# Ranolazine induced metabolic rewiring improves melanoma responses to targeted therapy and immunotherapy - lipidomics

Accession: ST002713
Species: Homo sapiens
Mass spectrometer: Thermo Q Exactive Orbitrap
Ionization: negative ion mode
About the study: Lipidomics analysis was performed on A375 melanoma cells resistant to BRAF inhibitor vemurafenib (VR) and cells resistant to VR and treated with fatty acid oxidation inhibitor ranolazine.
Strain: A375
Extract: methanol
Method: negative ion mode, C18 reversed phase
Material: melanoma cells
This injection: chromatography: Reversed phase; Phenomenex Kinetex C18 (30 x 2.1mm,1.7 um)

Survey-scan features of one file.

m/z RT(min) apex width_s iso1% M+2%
415.094 0.78 1.0e4 7 - -
225.025 0.78 1.0e4 7 - -
389.183 0.78 9.9e3 5 - -
209.849 0.78 8.9e3 5 - -
420.130 0.79 1.3e5 14 25 -
194.905 0.79 9.3e4 23 - -
483.057 0.79 9.1e4 9 38 -
135.894 0.79 5.8e4 27 - -
159.975 0.79 5.7e4 13 - -
180.859 0.79 3.7e4 25 - -
165.066 0.79 2.5e4 29 - -
150.889 0.79 2.2e4 23 - -
174.933 0.79 2.1e4 24 - -
482.060 0.79 2.0e4 10 - -
168.102 0.79 1.9e4 53 - -
455.065 0.79 1.6e4 13 - -
203.904 0.79 1.2e4 7 - -
317.125 0.79 1.1e4 4 - -
134.896 0.79 1.1e4 21 - -
171.134 0.79 8.7e3 5 - -
183.113 0.80 4.5e4 37 - -
400.141 0.80 4.2e4 9 - -
167.082 0.80 3.6e4 41 - -
197.093 0.80 3.1e4 38 - -
390.132 0.80 2.8e4 10 - -
177.967 0.80 2.7e4 77 - -
132.899 0.80 2.3e4 26 - -
204.904 0.80 2.2e4 25 - -
204.114 0.80 1.8e4 6 - -
212.849 0.80 1.6e4 9 - -
613.375 0.80 1.6e4 8 - -
132.922 0.80 1.6e4 13 - -
441.167 0.80 1.6e4 14 - -
234.125 0.80 1.6e4 15 - -
154.050 0.80 1.4e4 29 - -
253.181 0.80 1.4e4 5 - -
182.856 0.80 1.3e4 28 - -
261.135 0.80 1.3e4 27 - -
473.056 0.80 1.2e4 7 - -
723.262 0.80 1.1e4 5 - -
209.093 0.80 1.1e4 21 - -
175.061 0.80 9.8e3 5 - -
180.066 0.80 7.4e3 7 - -
153.102 0.80 6.0e4 44 - -
163.087 0.80 3.8e4 33 - -
151.087 0.80 3.4e4 39 - -
130.040 0.80 2.9e4 38 - -
715.276 0.80 2.7e4 6 45 -
162.066 0.80 2.3e4 16 - -
155.082 0.80 2.2e4 38 - -
202.098 0.80 2.2e4 20 - -
205.109 0.80 1.9e4 29 - -
192.077 0.80 1.9e4 14 - -
220.109 0.80 1.8e4 25 - -
194.093 0.80 1.7e4 27 - -
250.120 0.80 1.5e4 29 - -
223.145 0.80 1.5e4 39 - -
152.082 0.80 1.4e4 14 - -
301.906 0.80 1.3e4 16 - -
169.061 0.80 1.2e4 29 - -
270.146 0.80 1.1e4 7 - -
199.108 0.80 1.1e4 5 - -
169.050 0.80 1.1e4 15 - -
173.071 0.80 1.1e4 5 - -
145.049 0.81 2.7e4 16 - -
416.915 0.81 2.3e4 6 - -
183.077 0.81 1.6e4 32 - -
144.056 0.81 1.1e4 13 - -
136.039 0.81 1.1e4 9 - -
180.855 0.81 9.4e3 11 - -
202.029 0.81 8.7e3 3 - -
242.184 0.81 7.9e3 4 - -
139.087 0.82 2.3e4 23 - -
361.242 0.82 2.0e4 13 - -
137.023 0.82 1.3e4 34 - -
133.040 0.82 1.3e4 35 - -
235.134 0.82 1.3e4 73 - -
377.914 0.82 1.2e4 9 - -
180.102 0.82 1.0e4 4 - -
419.232 0.82 1.0e4 3 - -
167.107 0.82 1.0e4 30 - -
282.245 0.82 8.5e3 8 - -
405.146 0.82 2.9e4 12 - -
181.946 0.82 2.6e4 27 - -
166.993 0.82 2.1e4 128 - -
179.859 0.82 1.5e4 18 - -
475.072 0.82 1.3e4 13 - -
189.077 0.82 1.2e4 17 - -
218.958 0.82 1.1e4 27 - -
283.155 0.82 9.9e3 8 - -
220.960 0.82 9.1e3 5 - -
240.968 0.83 2.0e4 88 - -
146.071 0.83 1.7e4 36 - -
176.858 0.83 1.6e4 21 - -
347.171 0.83 1.1e4 5 - -
401.145 0.83 1.1e4 2 - -
195.077 0.83 1.0e4 5 - -
193.109 0.83 9.9e3 5 - -
168.920 0.83 9.6e3 7 - -
176.949 0.83 9.4e3 9 - -
209.154 0.83 8.8e3 3 - -
161.035 0.83 8.3e3 3 - -
195.113 0.83 2.4e4 32 - -
417.401 0.83 1.7e4 5 - -
535.098 0.83 1.4e4 9 - -
225.124 0.83 1.4e4 33 - -
157.061 0.83 1.2e4 18 - -
228.160 0.83 1.0e4 20 - -
210.848 0.83 9.4e3 13 - -
200.092 0.83 8.0e3 3 - -
346.056 0.84 2.3e4 44 - -
132.056 0.84 2.3e4 38 - -
182.082 0.84 2.0e4 43 - -
248.140 0.84 1.9e4 22 - -
182.861 0.84 1.6e4 24 - -
165.102 0.84 1.4e4 26 - -
211.145 0.84 1.4e4 35 - -
221.958 0.84 1.3e4 64 - -
139.050 0.84 1.2e4 12 - -
287.994 0.84 1.1e4 8 - -
131.060 0.84 1.0e4 4 - -
178.883 0.84 9.5e3 14 - -
156.102 0.84 8.6e3 2 - -
187.009 0.84 7.9e3 6 - -
143.045 0.85 6.8e4 19 - -
150.066 0.85 6.5e4 6 - -
149.071 0.85 6.1e4 42 - -
192.114 0.85 2.4e4 9 - -
172.097 0.85 2.4e4 15 - -
166.098 0.85 2.3e4 35 - -
157.097 0.85 2.1e4 45 - -
206.093 0.85 1.8e4 17 - -
216.124 0.85 1.6e4 40 - -
416.262 0.85 1.6e4 7 - -
255.135 0.85 1.6e4 16 - -
283.166 0.85 1.6e4 40 - -
152.071 0.85 1.6e4 44 - -
174.066 0.85 1.5e4 11 - -
186.113 0.85 1.5e4 43 - -
185.092 0.85 1.4e4 33 - -
127.050 0.85 1.3e4 17 - -
191.082 0.85 1.2e4 13 - -
198.113 0.85 1.1e4 34 - -
140.082 0.85 1.1e4 15 - -
294.914 0.85 1.1e4 17 - -
233.104 0.85 9.9e3 5 - -
179.101 0.85 9.6e3 2 - -
243.088 0.85 9.5e3 3 - -
259.022 0.85 8.4e3 3 - -
232.109 0.85 8.4e3 5 - -
235.120 0.85 8.2e3 5 - -
237.973 0.86 1.3e4 5 - -
211.929 0.86 1.1e4 47 - -
373.130 0.86 1.1e4 15 - -
174.113 0.86 9.9e3 2 - -
415.198 0.86 7.8e3 2 - -
206.850 0.87 8.8e3 10 - -
270.165 0.87 6.6e3 3 - -
314.198 0.87 1.0e4 39 - -
171.077 0.87 8.5e3 5 - -
255.087 0.87 8.5e3 13 - -
218.006 0.88 6.6e4 107 - -
208.950 0.88 3.1e4 60 - -
237.149 0.88 9.7e3 5 - -
127.014 0.88 9.7e3 16 - -
239.092 0.89 1.1e4 5 - -
175.087 0.89 9.5e3 8 - -
417.253 0.89 2.2e4 6 - -
192.981 0.89 1.2e4 64 - -
164.071 0.89 1.2e4 71 - -
180.102 0.89 1.1e4 23 - -
228.124 0.89 8.4e3 6 - -
221.082 0.90 1.2e4 11 - -
127.075 0.90 8.9e3 23 - -
218.999 0.90 8.1e3 6 - -
241.119 0.90 7.4e3 2 - -
243.087 0.91 9.3e3 16 - -
343.139 0.91 8.7e3 2 - -
417.235 0.91 7.8e3 3 - -
173.103 0.91 7.4e3 4 - -
136.891 0.91 1.4e5 16 - -
318.980 0.91 6.6e4 9 - -
433.149 0.91 2.3e4 13 - -
136.039 0.91 9.3e3 36 - -
254.959 0.91 8.8e3 5 - -
179.856 0.91 7.7e3 5 - -
236.977 0.92 1.1e5 90 - -
150.066 0.92 5.6e4 12 - -
137.891 0.92 2.3e4 21 - -
362.970 0.92 2.1e4 7 - -
171.113 0.92 1.2e4 15 - -
161.071 0.92 1.2e4 12 - -
289.166 0.92 1.0e4 9 - -
256.200 0.92 1.0e4 4 - -
200.954 0.92 1.0e4 3 - -
209.849 0.92 9.2e3 14 - -
180.077 0.92 8.5e3 8 - -
203.023 0.93 4.7e4 102 - -
418.046 0.93 1.2e4 4 - -
192.077 0.93 9.4e3 9 - -
284.162 0.93 9.4e3 6 - -
174.946 0.93 8.0e3 3 - -
166.061 0.93 7.9e3 7 - -
148.969 0.93 7.3e3 5 - -
235.978 0.93 7.6e4 34 - -
417.062 0.93 1.7e4 5 - -
231.135 0.93 7.6e3 3 - -
237.973 0.94 1.3e4 9 - -
416.921 0.94 1.1e4 3 - -
283.119 0.94 9.8e3 6 - -
142.050 0.94 1.4e4 51 - -
358.137 0.95 1.4e4 10 - -
342.229 0.95 1.2e4 49 - -
194.082 0.95 8.3e3 15 - -
371.171 0.95 7.9e3 4 - -
255.222 0.96 1.7e4 13 - -
161.045 0.96 1.0e4 8 - -
311.296 0.96 9.9e3 7 - -
166.050 0.96 9.2e3 10 - -
130.058 0.96 7.6e3 8 - -
189.030 0.96 6.9e3 3 - -
393.962 0.96 8.4e3 3 - -
253.108 0.96 8.3e3 4 - -
299.044 0.96 7.2e3 4 - -
398.982 0.97 7.4e3 4 - -
226.145 0.98 7.8e3 6 - -
297.280 0.98 7.5e3 6 - -
357.135 0.99 5.7e4 15 - -
237.973 0.99 1.6e4 13 - -
250.156 0.99 1.0e4 5 - -
403.271 0.99 8.9e3 4 - -
170.081 1.00 1.4e4 41 - -
303.145 1.00 8.6e3 13 - -
187.009 1.00 7.3e3 19 - -
196.097 1.00 7.3e3 12 - -
140.082 1.00 6.9e3 4 - -
347.171 1.00 6.7e3 5 - -
191.128 1.01 8.1e4 2 - -
232.975 1.01 4.6e4 4 - -
149.081 1.01 4.3e4 2 - -
207.123 1.01 4.1e4 2 - -
147.065 1.01 3.5e4 1 - -
177.112 1.01 2.2e4 2 - -
141.066 1.01 2.1e4 39 - -
249.171 1.01 1.8e4 2 - -
158.081 1.01 1.8e4 43 - -
191.092 1.01 1.8e4 2 - -
141.055 1.01 1.5e4 50 - -
287.994 1.01 1.5e4 9 - -
146.081 1.01 1.5e4 5 - -
174.113 1.01 1.2e4 8 - -
202.108 1.01 1.2e4 4 - -
247.119 1.01 1.2e4 6 - -
228.124 1.01 1.1e4 21 - -
221.067 1.01 1.1e4 27 - -
199.108 1.01 1.1e4 8 - -
188.129 1.01 1.1e4 18 - -
212.129 1.01 1.1e4 15 - -
171.077 1.01 9.6e3 10 - -
180.066 1.01 9.0e3 7 - -
200.092 1.01 8.8e3 5 - -
160.097 1.01 8.3e3 4 - -
200.129 1.01 8.0e3 2 - -
263.151 1.01 7.6e3 5 - -
143.081 1.01 7.5e3 5 - -
299.223 1.01 6.8e3 2 - -
313.130 1.02 7.8e3 2 - -
174.946 1.02 6.9e3 3 - -
199.061 1.02 6.8e3 6 - -
341.160 1.03 7.4e3 4 - -
230.977 1.04 7.4e3 4 - -
347.040 1.04 6.9e3 5 - -
431.301 1.04 5.9e3 6 - -
489.177 1.04 1.4e4 10 - -
327.182 1.04 7.6e3 3 - -
337.236 1.04 7.0e3 4 - -
215.885 1.04 6.9e3 4 - -
195.066 1.04 6.8e3 4 - -
389.219 1.04 6.7e3 5 - -
226.145 1.05 8.3e3 4 - -
285.933 1.05 7.0e3 3 - -
242.080 1.05 5.9e3 3 - -
251.202 1.06 6.2e3 5 - -
329.197 1.06 8.7e3 4 - -
271.941 1.07 1.7e4 97 - -
277.145 1.07 9.0e3 17 - -
301.906 1.07 7.3e3 3 - -
189.030 1.07 6.4e3 6 - -
299.044 1.07 6.3e3 11 - -
327.145 1.08 8.2e3 7 - -
171.113 1.08 7.3e3 7 - -
161.035 1.08 7.0e3 13 - -
325.166 1.08 6.6e3 4 - -
297.280 1.08 7.8e3 12 - -
163.039 1.08 5.4e3 2 - -
130.058 1.09 7.6e3 23 - -
159.978 1.10 6.6e3 5 - -
131.060 1.10 5.1e3 3 - -
174.954 1.10 2.0e4 79 - -
207.102 1.10 7.4e3 5 - -
411.936 1.10 5.6e3 3 - -
239.067 1.12 1.3e4 49 - -
593.122 1.12 7.4e3 12 - -
433.208 1.13 6.2e3 6 - -
239.972 1.13 5.4e3 4 - -
343.140 1.13 7.3e3 4 - -
191.983 1.14 8.4e4 94 - -
459.260 1.14 7.2e3 6 - -
344.244 1.14 8.8e3 26 - -
329.197 1.14 7.4e3 2 - -
143.020 1.14 6.1e3 4 - -
487.255 1.15 1.0e4 4 - -
195.066 1.15 5.9e3 7 - -
289.166 1.15 5.2e3 3 - -
251.129 1.16 7.2e3 10 - -
309.207 1.16 7.0e3 2 - -
216.853 1.16 2.4e4 60 - -
289.087 1.16 7.8e3 5 - -
253.108 1.16 7.4e3 12 - -
185.093 1.16 6.9e3 2 - -
154.098 1.16 5.2e3 2 - -
361.224 1.17 1.2e4 23 - -
489.271 1.17 6.7e3 3 - -
166.050 1.18 8.3e3 16 - -
303.145 1.18 6.7e3 3 - -
234.966 1.18 6.5e3 12 - -
234.125 1.18 5.6e3 4 - -
237.974 1.19 1.3e4 9 - -
234.988 1.19 7.0e3 29 - -
180.066 1.19 6.9e3 10 - -
459.166 1.20 1.0e4 6 - -
236.948 1.20 6.1e3 4 - -
181.123 1.20 5.3e3 2 - -
203.029 1.21 9.8e3 8 - -
248.582 1.21 9.6e3 9 - -
309.171 1.21 7.5e3 9 - -
281.140 1.21 7.0e3 10 - -
475.255 1.22 7.9e3 4 - -
237.978 1.23 1.0e4 23 - -
282.244 1.23 6.3e3 14 - -
143.020 1.23 6.1e3 2 - -
329.125 1.23 5.9e3 3 - -
251.202 1.23 5.8e3 5 - -
412.967 1.24 3.5e4 5 - -
368.977 1.25 1.1e5 5 8 -
497.168 1.25 2.3e4 9 - -
399.203 1.25 7.7e3 13 - -
433.208 1.25 7.5e3 3 - -
218.999 1.25 8.7e3 25 - -
281.176 1.25 7.8e3 14 - -
127.050 1.25 6.8e3 3 - -
165.103 1.25 6.4e3 3 - -
369.192 1.25 6.0e3 4 - -
224.027 1.26 6.1e4 11 - -
248.080 1.26 2.8e4 11 - -
287.187 1.26 1.1e4 16 - -
343.140 1.26 6.9e3 9 - -
185.911 1.26 6.5e3 5 - -
311.150 1.26 5.3e3 5 - -
161.035 1.27 7.5e3 6 - -
207.102 1.27 7.4e3 6 - -
498.171 1.27 6.4e3 5 - -
240.058 1.27 2.6e4 6 - -
215.051 1.27 1.2e4 29 - -
152.034 1.27 9.9e3 48 - -
204.904 1.27 6.4e3 8 - -
235.978 1.28 6.7e4 5 - -
303.145 1.28 8.5e3 4 - -
177.055 1.28 7.4e3 4 - -
265.181 1.28 5.6e3 2 - -
241.056 1.29 1.8e4 10 - -
141.055 1.29 1.7e4 18 - -
329.197 1.29 9.6e3 13 - -
198.864 1.29 7.4e3 7 - -
392.965 1.29 6.7e3 13 - -
503.250 1.29 7.5e3 3 - -
443.265 1.29 6.2e3 4 - -
459.224 1.30 7.2e3 11 - -
289.166 1.30 5.9e3 5 - -
137.035 1.30 5.6e3 5 - -
411.936 1.31 7.1e3 4 - -
162.913 1.31 7.0e3 7 - -
345.192 1.31 8.3e3 20 - -
447.135 1.32 3.2e4 17 - -
411.239 1.34 1.7e4 5 - -
238.948 1.34 7.2e3 3 - -
226.145 1.34 7.1e3 6 - -
180.102 1.34 7.1e3 4 - -
297.171 1.34 8.1e3 6 - -
265.181 1.34 7.9e3 10 - -
215.885 1.34 7.3e3 8 - -
142.924 1.34 6.7e3 12 - -
299.114 1.34 6.5e3 15 - -
401.182 1.35 1.0e4 15 - -
259.082 1.35 7.3e3 6 - -
355.213 1.35 7.1e3 3 - -
517.266 1.35 6.6e3 3 - -
251.165 1.35 6.4e3 5 - -
415.307 1.35 6.1e3 3 - -
237.974 1.35 1.6e4 14 - -
